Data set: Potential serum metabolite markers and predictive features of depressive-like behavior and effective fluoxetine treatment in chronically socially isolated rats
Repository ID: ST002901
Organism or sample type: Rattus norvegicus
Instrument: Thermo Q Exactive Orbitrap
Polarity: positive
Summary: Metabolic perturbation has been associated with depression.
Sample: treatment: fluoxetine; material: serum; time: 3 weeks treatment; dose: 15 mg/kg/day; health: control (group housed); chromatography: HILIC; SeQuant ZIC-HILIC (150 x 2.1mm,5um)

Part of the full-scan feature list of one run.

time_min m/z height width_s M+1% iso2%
13.49 224.0112 5.1e5 13 - -
13.49 60.0558 4.8e5 23 - -
13.49 84.0572 4.7e5 23 - -
13.49 141.1132 4.3e5 20 - -
13.49 180.0215 3.7e5 13 - -
13.49 196.0164 3.4e5 13 - -
13.49 76.0392 2.9e5 20 - -
13.49 223.9879 2.9e5 13 - -
13.49 181.0140 2.8e5 13 - -
13.49 266.1590 2.3e5 13 - -
13.49 110.0198 2.1e5 13 - -
13.49 180.9894 2.0e5 13 - -
13.49 141.9831 1.8e5 13 - -
13.49 141.9579 1.8e5 13 - -
13.49 668.3339 1.7e5 13 49 -
13.49 169.9769 1.7e5 13 - -
13.49 157.0056 1.7e5 13 - -
13.49 181.9879 1.7e5 33 - -
13.49 70.0651 1.7e5 30 - -
13.49 153.0107 1.6e5 13 - -
13.49 137.9872 1.3e5 17 - -
13.49 128.9505 1.3e5 23 - -
13.49 145.9852 1.2e5 13 - -
13.49 113.9633 1.1e5 20 - -
13.49 354.9312 1.0e5 13 - -
13.49 155.9737 9.6e4 13 - -
13.49 195.0051 8.7e4 17 - -
13.49 103.9550 7.2e4 13 - -
13.49 186.9807 6.6e4 40 - -
13.49 200.9962 6.6e4 13 - -
13.49 195.9931 6.6e4 17 - -
13.49 238.1544 6.5e4 20 - -
13.49 262.1026 6.4e4 17 - -
13.49 415.7207 5.4e4 17 - -
13.49 111.9842 4.9e4 30 - -
13.49 137.9982 4.6e4 23 - -
13.49 228.0071 4.0e4 30 - -
13.49 201.9905 3.8e4 27 - -
13.49 105.9532 3.5e4 37 - -
13.49 167.0893 2.3e4 182 - -
13.49 100.0788 2.1e4 53 - -
13.49 521.3412 2.1e4 30 - -
13.49 254.1493 2.1e4 17 - -
13.49 174.1122 2.0e4 57 - -
13.49 128.0618 1.9e4 53 - -
13.55 227.1385 1.1e5 13 - -
13.55 667.2383 7.5e4 20 - -
13.55 672.1939 4.9e4 17 - -
13.55 308.0966 3.6e4 17 - -
13.55 406.3280 2.4e4 60 - -
13.55 384.3458 2.3e4 23 - -
13.66 474.2550 7.7e4 17 59 -
13.66 274.1754 7.2e4 17 - -
13.66 270.9769 5.7e4 27 - -
13.66 246.1078 5.2e4 13 - -
13.66 81.0473 5.1e4 27 - -
13.66 726.8490 3.2e4 13 - -
13.66 117.1020 2.2e4 20 - -
13.66 546.3516 2.2e4 17 - -
13.66 148.9932 2.1e4 13 - -
13.72 84.0806 6.4e5 43 - -
13.72 777.3742 6.1e5 13 86 -
13.72 260.0523 1.8e5 10 - -
13.72 393.2965 5.8e4 60 - -
13.72 80.9478 4.7e4 50 - -
13.72 107.9666 4.2e4 47 - -
13.72 305.1238 2.7e4 26 - -
13.72 219.0970 2.5e4 33 - -
13.72 413.2651 2.4e4 53 - -
13.72 238.0827 2.4e4 23 - -
13.72 105.0697 1.9e4 40 - -
13.77 182.0921 3.9e5 13 8 -
13.77 163.0710 8.5e4 10 - -
13.77 118.1224 3.1e4 251 - -
13.77 86.0234 2.8e4 156 - -
13.83 98.9834 3.9e4 17 - -
13.83 388.3411 1.9e4 20 - -
13.88 245.1854 1.2e6 16 13 -
13.88 416.0656 4.8e4 23 - -
13.88 157.0605 3.7e4 129 - -
13.88 127.0863 3.2e4 123 - -
13.88 80.0367 2.7e4 179 - -
13.94 258.0914 4.2e5 16 - -
13.94 60.0446 2.5e5 23 - -
13.94 76.0392 2.5e5 26 - -
13.94 258.1320 2.0e5 16 - -
13.94 358.1120 1.9e5 13 - -
13.94 98.9841 1.3e5 13 - -
13.94 280.0786 1.2e5 13 - -
13.94 83.0395 7.0e4 26 - -
13.94 152.0258 3.5e4 59 - -
13.94 782.5652 3.2e4 142 - -
13.94 83.0814 3.1e4 53 - -
13.94 189.0800 1.9e4 89 - -
13.94 210.1118 1.9e4 23 - -
13.99 296.0650 1.2e6 16 8 6
13.99 84.0572 7.7e5 43 - -
13.99 221.0180 7.7e5 16 7 -
13.99 794.2950 6.8e5 13 - -
13.99 124.9994 5.8e5 16 - -
13.99 259.1069 5.6e5 16 - -
13.99 64.5263 4.6e5 16 - -
13.99 348.0784 3.6e5 20 13 -
13.99 605.1807 3.1e5 16 23 -
13.99 408.6423 2.7e5 13 - -
13.99 665.7445 2.6e5 10 - -
13.99 213.1593 2.5e5 16 - -
13.99 140.0104 2.4e5 16 - -
13.99 537.6954 2.2e5 13 - -
13.99 553.1671 2.0e5 13 - -
13.99 166.0260 1.9e5 16 - -
13.99 317.1576 1.7e5 20 - -
13.99 284.1057 1.4e5 13 - -
13.99 571.1862 1.2e5 13 - -
13.99 358.0340 1.0e5 20 - -
13.99 442.6358 9.7e4 13 - -
13.99 443.5872 9.2e4 16 - -
13.99 71.0723 8.2e4 13 - -
13.99 392.1042 8.0e4 16 - -
13.99 70.0216 6.9e4 16 - -
13.99 166.0619 6.4e4 30 - -
13.99 141.1019 5.4e4 26 - -
13.99 622.1704 4.4e4 16 - -
13.99 64.7771 4.2e4 13 - -
13.99 356.3513 4.1e4 106 - -
13.99 294.2266 4.0e4 122 - -
13.99 210.0571 2.7e4 176 - -
13.99 115.0945 2.4e4 70 - -
13.99 811.6005 2.3e4 53 - -
13.99 188.0703 2.1e4 83 - -
14.05 102.0548 2.1e5 59 - -
14.05 83.0519 8.1e4 76 - -
14.05 185.1282 4.1e4 13 - -
14.05 239.0966 3.9e4 195 - -
14.05 83.0454 3.0e4 30 - -
14.05 127.0499 2.4e4 171 - -
14.10 231.1697 1.0e6 13 11 -
14.10 173.1281 1.1e5 13 - -
14.10 595.1524 4.0e4 20 - -
14.10 338.0494 3.0e4 23 - -
14.10 221.0917 2.5e4 119 - -
14.10 178.0859 2.5e4 56 - -
14.10 380.0155 2.4e4 20 - -
14.10 138.0660 2.2e4 103 - -
14.16 132.1017 1.4e6 132 - -
14.16 123.0852 1.4e6 80 - -
14.16 114.0660 6.1e5 33 - -
14.16 130.0860 3.7e5 90 - -
14.16 135.0025 1.1e5 46 - -
14.16 83.0678 5.2e4 69 - -
14.16 147.1124 4.7e4 10 - -
14.16 100.0391 3.9e4 281 - -
14.16 242.1022 3.4e4 86 - -
14.16 133.0632 2.8e4 46 - -
14.16 759.5691 2.2e4 63 - -
14.16 122.0598 2.1e4 30 - -
14.16 149.0707 2.0e4 119 - -
14.21 147.9834 3.0e4 50 - -
14.21 128.0815 2.2e4 261 - -
14.21 121.0645 2.2e4 50 - -
14.26 239.0690 2.3e5 13 - -
14.26 161.1281 9.3e4 23 - -
14.26 244.1650 7.0e4 13 - -
14.26 73.0840 2.5e4 99 - -
14.26 155.0811 2.3e4 161 - -
14.26 713.8399 1.9e4 13 - -
14.32 241.1540 5.0e4 13 - -
14.32 684.2527 3.7e4 17 - -
14.32 80.9478 3.5e4 76 - -
14.32 174.1123 1.9e4 116 - -
14.37 105.0422 1.0e6 33 - -
14.37 839.4774 9.0e4 10 - -
14.37 136.0479 2.5e4 56 - -
14.37 134.0710 2.1e4 66 - -
14.37 152.1067 2.0e4 43 - -
14.43 229.1290 8.7e5 13 - -
14.43 84.0572 4.5e5 20 - -
14.43 296.1267 2.0e5 13 - -
14.43 83.0690 9.8e4 17 - -
14.43 251.1108 8.1e4 13 - -
14.43 299.1820 3.2e4 161 - -
14.43 413.2648 2.6e4 73 - -
14.43 96.0572 2.4e4 188 - -
14.43 82.9448 1.9e4 23 - -
14.48 133.1333 5.3e5 17 7 -
14.48 187.1437 7.7e4 20 - -
14.48 217.1541 5.6e4 23 - -
14.48 201.9905 3.9e4 92 - -
14.54 245.1853 4.5e5 17 - -
14.54 100.0788 2.5e4 23 - -
14.65 209.9457 3.1e4 63 - -
14.65 145.0492 2.8e4 23 - -
14.65 316.9695 2.2e4 40 - -
14.65 105.0739 2.0e4 36 - -
14.71 64.0159 1.1e6 30 - -
14.71 83.0578 4.7e5 83 - -
14.71 180.0863 4.4e5 17 - -
14.71 60.0558 4.1e5 122 - -
14.71 162.0758 2.1e5 20 - -
14.71 460.2504 1.6e5 17 - -
14.71 225.1316 1.6e5 27 - -
14.71 255.1331 8.9e4 43 - -
14.71 202.0682 8.5e4 13 - -
14.71 282.1109 3.8e4 13 - -
14.71 85.0283 3.0e4 13 - -
14.71 151.0298 2.4e4 86 - -
14.71 165.1118 2.0e4 56 - -
14.76 198.1233 6.5e5 17 10 -
14.76 220.1052 4.4e5 13 - -
14.76 154.1336 1.9e5 10 - -
14.76 212.1389 6.1e4 17 - -
14.82 260.1598 2.0e5 17 - -
14.82 154.0359 3.2e4 56 - -
14.82 166.1223 2.2e4 33 - -
14.82 200.2369 1.9e4 109 - -
14.87 123.0401 6.2e5 27 5 15
14.87 130.1588 4.8e5 96 - -
14.87 621.0147 1.5e5 13 88 -
14.87 266.1856 8.4e4 17 - -
14.87 151.0408 2.6e4 20 - -
14.87 195.9930 2.4e4 53 - -
14.87 322.1863 2.3e4 20 - -
14.87 117.1020 2.1e4 60 - -
14.87 71.0127 2.1e4 202 - -
14.87 94.5466 2.0e4 40 - -
14.93 64.0159 1.1e6 33 - -
14.93 192.0614 8.5e5 59 11 16
14.93 124.0886 1.5e5 76 - -
14.93 206.0770 1.5e5 56 - -
14.93 204.1471 9.1e4 27 - -
14.93 141.0505 6.4e4 66 - -
14.93 158.1284 6.2e4 13 - -
14.93 404.1738 2.6e4 13 - -
14.93 342.3354 2.3e4 63 - -
14.98 164.0665 5.1e5 66 5 15
14.98 152.0357 4.9e5 66 10 -
14.98 60.0558 3.6e5 30 - -
14.98 110.0081 1.5e5 69 12 14
14.98 124.0408 9.1e4 56 - -
14.98 169.0454 7.2e4 59 - -
14.98 884.4524 5.7e4 20 - -
14.98 83.0806 4.8e4 112 - -
14.98 262.1391 4.3e4 16 - -
14.98 177.9957 3.1e4 56 - -
14.98 75.0554 2.6e4 165 - -
14.98 202.1070 2.0e4 79 - -
14.98 183.0612 1.9e4 53 - -
15.04 83.0757 2.8e4 85 - -
15.04 82.0133 2.2e4 79 - -
15.04 368.4238 2.1e4 106 - -
15.04 208.0745 2.0e4 56 - -
15.09 104.0704 2.9e5 465 - -
15.09 94.0449 1.8e5 69 - -
15.09 114.5582 7.7e4 69 - -
15.09 246.1442 6.5e4 16 - -
15.09 110.0711 6.5e4 20 - -
15.09 250.1770 5.2e4 99 - -
15.09 265.0148 5.1e4 40 - -
15.09 193.0655 3.1e4 56 - -
15.09 248.9825 3.0e4 59 - -
15.09 152.0815 2.4e4 20 - -
15.09 520.5073 2.2e4 76 - -
15.09 296.9647 1.9e4 46 - -
15.09 267.0125 1.9e4 33 - -
15.09 202.1798 1.9e4 56 - -
15.15 165.0506 1.3e6 69 4 13
15.15 84.0806 7.1e5 73 - -
15.15 197.1029 4.3e5 16 - -
15.15 276.1546 1.9e5 16 - -
15.15 206.1140 1.0e5 13 - -
15.15 219.0847 1.0e5 13 - -
15.15 211.1185 1.0e5 16 - -
15.15 170.0407 9.8e4 69 - -
15.15 288.2022 9.5e4 13 - -
15.15 83.0688 6.4e4 46 - -
15.15 95.0437 5.2e4 39 - -
15.15 211.0559 3.3e4 66 - -
15.15 151.0300 3.3e4 33 - -
15.15 222.0217 2.7e4 69 - -
15.15 152.0322 2.6e4 59 - -
15.15 148.0965 2.6e4 158 - -
15.15 228.0963 2.6e4 16 - -
15.20 650.0251 2.9e5 13 123 -
15.20 211.0672 3.0e4 79 - -
15.20 184.0564 2.8e4 73 - -
15.20 94.5453 2.4e4 66 - -
15.20 226.1642 2.4e4 112 - -
15.20 300.2009 2.2e4 112 - -
15.20 128.0618 2.0e4 53 - -
15.26 130.0860 7.4e5 36 - -
15.26 114.0660 5.5e5 82 - -
15.26 130.1588 4.7e5 39 - -
15.26 225.1228 2.4e5 16 13 -
15.26 219.1334 1.8e5 13 - -
15.26 317.1810 1.4e5 16 - -
15.26 288.1181 7.8e4 13 - -
15.26 165.0671 6.4e4 63 - -
15.26 124.0237 5.3e4 73 - -
15.26 112.0391 2.1e4 93 - -
15.26 147.9834 2.1e4 49 - -
15.31 143.1176 5.6e5 10 - -
15.31 241.0304 5.4e5 13 - -
15.31 84.0572 5.3e5 46 - -
15.31 279.6854 3.9e5 13 27 -
15.31 223.0742 2.2e5 13 - -
15.31 245.0375 2.0e5 10 - -
15.31 251.0404 1.5e5 10 - -
15.31 124.0886 1.5e5 46 - -
15.31 166.0511 1.2e5 66 - -
15.31 216.1450 1.1e5 13 - -
15.31 188.1461 6.0e4 13 - -
15.31 188.1281 5.9e4 13 - -
15.31 293.0084 4.9e4 13 - -
15.31 178.9904 2.9e4 59 - -
15.31 182.0809 2.5e4 93 - -
15.31 238.0814 2.5e4 59 - -
15.31 202.1222 2.4e4 89 - -
15.31 152.9946 2.4e4 40 - -
15.31 132.0805 2.0e4 96 - -
15.31 83.0447 1.9e4 23 - -
15.31 95.0562 1.9e4 69 - -
15.31 117.0656 1.9e4 53 - -
15.37 196.1532 8.5e5 13 - -
15.37 210.1208 2.6e5 13 - -
15.37 285.1185 1.3e5 13 - -
15.37 203.1387 1.1e5 16 - -
15.37 83.0682 6.6e4 30 - -
15.37 133.0629 2.9e4 13 - -
15.42 189.1344 1.0e6 13 - -
15.42 168.0765 1.7e5 30 - -
15.42 260.1962 5.9e4 16 - -
15.42 303.1654 5.0e4 23 - -
15.42 81.0473 4.5e4 33 - -
15.42 354.9307 1.9e4 40 - -
15.48 259.1394 1.0e5 13 - -
15.53 288.2021 1.7e5 13 - -
15.53 70.0651 1.7e5 115 - -
15.53 215.1133 5.6e4 13 - -
15.59 166.0860 1.8e5 274 - -
15.59 202.1546 1.2e5 17 - -
15.59 175.1438 8.0e4 13 - -
15.59 189.0729 4.5e4 102 - -
15.59 198.1233 2.2e4 30 - -
15.64 84.0573 4.3e5 17 - -
15.64 246.1442 3.1e5 17 11 -
15.64 286.1753 1.4e5 30 13 -
15.64 393.2965 6.0e4 102 - -
15.64 83.0718 2.4e4 17 - -
15.64 216.9223 2.2e4 30 - -
15.70 304.1608 2.2e5 13 - -
15.75 210.1208 1.1e5 17 - -
15.75 170.1284 9.4e4 20 - -
15.75 196.1053 8.0e4 10 - -
15.75 171.1125 5.3e4 17 - -
15.75 190.1313 5.1e4 20 - -
15.75 83.0804 5.1e4 30 - -
15.75 75.0633 2.1e4 135 - -
15.81 205.1542 1.0e5 17 - -
15.81 164.9202 9.5e4 20 - -
15.81 142.9382 7.8e4 16 - -
15.81 83.0686 7.2e4 20 - -
15.81 153.1018 4.6e4 20 - -
15.81 83.0395 4.5e4 66 - -
15.81 183.9648 3.8e4 13 - -
15.81 168.0651 3.4e4 225 - -
15.81 119.0602 2.3e4 26 - -
15.81 195.9931 1.9e4 20 - -
15.86 61.0398 9.8e5 290 - -
15.86 88.0755 9.3e5 188 - -
15.86 84.0806 7.7e5 49 - -
15.86 141.1132 3.7e5 86 - -
15.86 203.1386 3.2e5 13 - -
15.86 205.1178 1.5e5 10 - -
15.86 232.1285 1.2e5 13 - -
15.86 126.1024 9.4e4 13 - -
15.86 272.1598 9.2e4 17 - -
15.86 240.1056 8.9e4 267 - -
15.86 147.1125 6.5e4 16 - -
15.86 126.0547 5.7e4 644 - -
15.86 139.0975 4.5e4 89 - -
15.86 180.1016 3.0e4 241 - -
15.86 140.1067 3.0e4 26 - -
15.86 196.1256 2.7e4 225 - -
15.86 238.1149 2.5e4 36 - -
15.86 216.1225 2.5e4 208 - -
15.86 178.0858 2.4e4 76 - -
15.86 154.0859 2.2e4 106 - -
15.86 145.0969 2.0e4 43 - -
15.86 235.0893 2.0e4 96 - -
15.86 206.0727 1.9e4 112 - -
15.86 380.2545 1.9e4 46 - -
15.86 160.0754 1.9e4 16 - -
15.86 188.0703 1.9e4 30 - -
15.92 276.1547 7.6e5 16 12 -
15.92 125.0150 4.2e5 192 - -
15.92 192.0739 4.2e5 16 - -
15.92 204.1339 2.0e5 13 - -
15.92 109.0758 1.7e5 16 - -
15.92 209.0538 1.6e5 267 14 -
15.92 171.0896 1.3e5 16 - -
